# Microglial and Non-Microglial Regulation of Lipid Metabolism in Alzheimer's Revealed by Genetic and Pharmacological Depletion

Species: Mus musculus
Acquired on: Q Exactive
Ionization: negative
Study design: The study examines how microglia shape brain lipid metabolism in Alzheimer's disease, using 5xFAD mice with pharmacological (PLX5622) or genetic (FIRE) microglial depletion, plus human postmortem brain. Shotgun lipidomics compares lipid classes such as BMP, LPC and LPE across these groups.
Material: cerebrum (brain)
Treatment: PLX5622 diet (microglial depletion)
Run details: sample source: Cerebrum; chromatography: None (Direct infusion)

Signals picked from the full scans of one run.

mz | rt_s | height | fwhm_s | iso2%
678.463 | 103 | 2.6e4 | 8 | -
788.523 | 103 | 2.3e4 | 4 | -
860.542 | 103 | 1.6e4 | 8 | -
755.576 | 103 | 1.6e4 | 6 | -
825.929 | 103 | 1.5e4 | 4 | -
746.970 | 103 | 1.4e4 | 3 | -
993.925 | 103 | 1.4e4 | 9 | -
736.438 | 103 | 1.3e4 | 14 | -
575.946 | 103 | 1.3e4 | 8 | -
744.553 | 104 | 4.5e4 | 6 | -
795.570 | 104 | 1.4e4 | 4 | -
777.509 | 104 | 1.4e4 | 25 | -
834.567 | 104 | 2.3e4 | 6 | -
678.402 | 104 | 2.1e4 | 4 | -
822.541 | 104 | 1.7e4 | 10 | -
696.466 | 104 | 1.6e4 | 12 | -
865.570 | 104 | 1.5e4 | 26 | -
860.523 | 104 | 1.5e4 | 11 | -
758.469 | 104 | 1.4e4 | 5 | -
581.432 | 104 | 1.3e4 | 4 | -
842.502 | 105 | 1.3e4 | 9 | -
758.386 | 105 | 1.4e4 | 15 | -
727.545 | 106 | 5.6e4 | 6 | -
587.319 | 106 | 4.1e4 | 46 | -
776.557 | 106 | 3.1e4 | 12 | -
695.260 | 106 | 1.6e4 | 8 | -
830.589 | 106 | 1.6e4 | 12 | -
711.531 | 106 | 1.5e4 | 4 | -
823.579 | 106 | 1.4e4 | 4 | -
836.576 | 106 | 1.4e4 | 9 | -
787.394 | 106 | 1.4e4 | 5 | -
657.532 | 106 | 1.3e4 | 17 | -
771.978 | 106 | 1.3e4 | 7 | -
564.342 | 106 | 5.2e4 | 68 | -
571.495 | 106 | 4.5e4 | 5 | -
780.528 | 106 | 2.4e4 | 4 | -
913.578 | 106 | 2.4e4 | 8 | -
774.527 | 106 | 2.4e4 | 4 | -
880.509 | 106 | 2.3e4 | 13 | -
564.278 | 106 | 2.3e4 | 20 | -
819.488 | 106 | 2.2e4 | 18 | -
661.544 | 106 | 2.0e4 | 5 | -
712.368 | 106 | 1.8e4 | 9 | -
643.289 | 106 | 1.7e4 | 54 | -
703.192 | 106 | 1.7e4 | 9 | -
937.805 | 106 | 1.7e4 | 19 | -
721.519 | 106 | 1.6e4 | 12 | -
884.599 | 106 | 1.6e4 | 5 | -
888.479 | 106 | 1.6e4 | 7 | -
797.546 | 106 | 1.6e4 | 12 | -
944.803 | 106 | 1.5e4 | 3 | -
812.539 | 107 | 5.4e4 | 8 | -
722.468 | 107 | 1.8e4 | 29 | -
831.535 | 107 | 1.7e4 | 6 | -
644.957 | 107 | 1.7e4 | 25 | -
599.319 | 108 | 1.4e4 | 6 | -
982.840 | 109 | 1.6e5 | 54 | -
734.469 | 109 | 2.7e4 | 6 | -
722.970 | 109 | 1.8e4 | 27 | -
610.955 | 109 | 1.7e4 | 25 | -
642.944 | 109 | 3.3e4 | 17 | -
598.359 | 109 | 2.9e4 | 26 | -
804.952 | 109 | 1.9e4 | 11 | -
842.931 | 110 | 2.8e4 | 27 | -
789.476 | 110 | 2.5e4 | 21 | -
576.952 | 110 | 2.4e4 | 24 | -
908.639 | 110 | 1.7e4 | 19 | -
917.852 | 110 | 1.7e4 | 40 | -
657.484 | 110 | 1.5e4 | 10 | -
683.468 | 110 | 1.3e4 | 6 | -
684.539 | 111 | 3.3e4 | 23 | -
704.405 | 111 | 2.5e4 | 3 | -
760.467 | 111 | 2.0e4 | 21 | -
836.576 | 111 | 2.0e4 | 4 | -
733.413 | 111 | 1.9e4 | 13 | -
803.561 | 111 | 1.5e4 | 16 | -
639.566 | 111 | 1.5e4 | 6 | -
867.505 | 111 | 1.4e4 | 27 | -
937.938 | 111 | 1.4e4 | 7 | -
787.852 | 111 | 1.4e4 | 34 | -
997.825 | 111 | 1.3e4 | 9 | -
785.992 | 111 | 1.3e4 | 5 | -
643.381 | 112 | 6.0e4 | 46 | -
742.536 | 112 | 6.0e4 | 12 | -
812.540 | 112 | 6.0e4 | 10 | -
778.573 | 112 | 4.3e4 | 4 | -
784.484 | 112 | 4.3e4 | 9 | -
674.395 | 112 | 4.2e4 | 25 | -
776.507 | 112 | 3.6e4 | 25 | -
835.585 | 112 | 3.5e4 | 10 | -
712.483 | 112 | 2.6e4 | 17 | -
728.511 | 112 | 2.5e4 | 10 | -
594.961 | 112 | 2.5e4 | 33 | -
626.949 | 112 | 2.4e4 | 28 | -
834.567 | 112 | 2.4e4 | 11 | -
856.507 | 112 | 2.3e4 | 5 | -
775.933 | 112 | 2.3e4 | 18 | -
729.454 | 112 | 2.1e4 | 27 | -
564.534 | 112 | 2.1e4 | 18 | -
568.266 | 112 | 2.1e4 | 27 | -
944.802 | 112 | 2.0e4 | 6 | -
565.518 | 112 | 1.8e4 | 14 | -
711.475 | 112 | 1.8e4 | 10 | -
732.479 | 112 | 1.7e4 | 8 | -
888.479 | 112 | 1.7e4 | 13 | -
787.566 | 112 | 1.7e4 | 19 | -
790.937 | 112 | 1.7e4 | 18 | -
624.951 | 112 | 1.6e4 | 48 | -
908.922 | 112 | 1.6e4 | 17 | -
755.576 | 112 | 1.4e4 | 5 | -
667.322 | 112 | 1.3e4 | 5 | -
632.328 | 113 | 3.0e4 | 19 | -
655.549 | 113 | 1.8e4 | 5 | -
831.535 | 113 | 1.4e4 | 16 | -
853.843 | 114 | 1.6e4 | 20 | -
983.843 | 114 | 3.4e4 | 33 | -
714.497 | 114 | 1.8e4 | 13 | -
747.477 | 115 | 5.9e4 | 8 | -
880.509 | 115 | 2.1e4 | 8 | -
709.941 | 115 | 2.0e4 | 17 | -
796.483 | 115 | 2.0e4 | 13 | -
752.008 | 115 | 1.8e4 | 4 | -
834.581 | 115 | 7.7e4 | 25 | -
724.498 | 115 | 3.6e4 | 10 | -
948.838 | 115 | 3.1e4 | 34 | -
692.940 | 115 | 2.9e4 | 10 | -
694.954 | 115 | 2.1e4 | 40 | -
901.542 | 115 | 2.0e4 | 13 | -
604.313 | 115 | 1.8e4 | 6 | -
710.467 | 115 | 1.7e4 | 15 | -
880.568 | 115 | 1.7e4 | 24 | -
826.455 | 115 | 1.6e4 | 11 | -
784.509 | 115 | 1.5e4 | 8 | -
651.404 | 115 | 1.3e4 | 5 | -
748.473 | 116 | 2.5e5 | 54 | -
776.556 | 116 | 3.9e4 | 5 | -
713.993 | 116 | 3.8e4 | 7 | -
843.592 | 116 | 3.5e4 | 5 | -
599.526 | 116 | 3.4e4 | 31 | -
586.495 | 116 | 3.1e4 | 5 | -
943.801 | 116 | 2.9e4 | 13 | -
810.943 | 116 | 2.3e4 | 47 | -
806.528 | 116 | 1.9e4 | 27 | -
793.500 | 116 | 1.9e4 | 8 | -
892.643 | 116 | 1.8e4 | 3 | -
661.544 | 116 | 1.8e4 | 9 | -
846.525 | 116 | 1.7e4 | 20 | -
795.570 | 116 | 1.7e4 | 7 | -
623.526 | 116 | 1.5e4 | 14 | -
823.579 | 116 | 1.5e4 | 5 | -
819.515 | 116 | 1.4e4 | 3 | -
729.542 | 116 | 1.4e4 | 4 | -
736.438 | 116 | 1.4e4 | 9 | -
871.947 | 116 | 1.3e4 | 7 | -
941.802 | 116 | 7.1e4 | 9 | -
751.544 | 116 | 4.7e4 | 5 | -
703.402 | 116 | 4.6e4 | 32 | -
557.308 | 116 | 3.5e4 | 24 | -
808.568 | 116 | 3.1e4 | 19 | -
678.402 | 116 | 2.3e4 | 19 | -
703.516 | 116 | 1.9e4 | 54 | -
581.512 | 116 | 1.8e4 | 37 | -
639.297 | 116 | 1.6e4 | 5 | -
803.561 | 116 | 1.6e4 | 3 | -
842.502 | 116 | 1.6e4 | 8 | -
971.765 | 116 | 1.5e4 | 5 | -
863.431 | 116 | 1.4e4 | 5 | -
611.534 | 116 | 1.3e4 | 7 | -
639.566 | 116 | 1.3e4 | 11 | -
834.485 | 117 | 3.3e4 | 32 | -
860.524 | 117 | 2.1e4 | 12 | -
880.607 | 117 | 1.5e4 | 12 | -
653.306 | 117 | 1.5e4 | 20 | -
746.970 | 117 | 1.4e4 | 8 | -
657.532 | 119 | 1.4e4 | 8 | -
916.849 | 120 | 8.5e4 | 32 | -
716.521 | 120 | 4.3e4 | 6 | -
600.255 | 120 | 2.1e4 | 23 | -
882.847 | 120 | 1.9e4 | 31 | -
860.635 | 120 | 1.4e4 | 4 | -
937.805 | 120 | 1.4e4 | 7 | -
673.392 | 120 | 9.9e4 | 25 | -
812.540 | 120 | 5.7e4 | 10 | -
724.430 | 120 | 3.8e4 | 8 | -
788.972 | 120 | 3.5e4 | 28 | -
776.557 | 120 | 3.0e4 | 4 | -
943.538 | 120 | 2.5e4 | 5 | -
826.455 | 120 | 2.2e4 | 5 | -
871.531 | 120 | 2.0e4 | 7 | -
825.930 | 120 | 1.9e4 | 9 | -
880.506 | 120 | 1.9e4 | 6 | -
598.495 | 120 | 1.8e4 | 20 | -
605.246 | 120 | 1.6e4 | 8 | -
860.542 | 120 | 1.6e4 | 16 | -
892.643 | 120 | 1.6e4 | 4 | -
901.542 | 120 | 1.5e4 | 7 | -
822.541 | 120 | 1.4e4 | 20 | -
701.529 | 120 | 1.3e4 | 3 | -
742.382 | 120 | 1.3e4 | 7 | -
796.484 | 121 | 2.0e4 | 4 | -
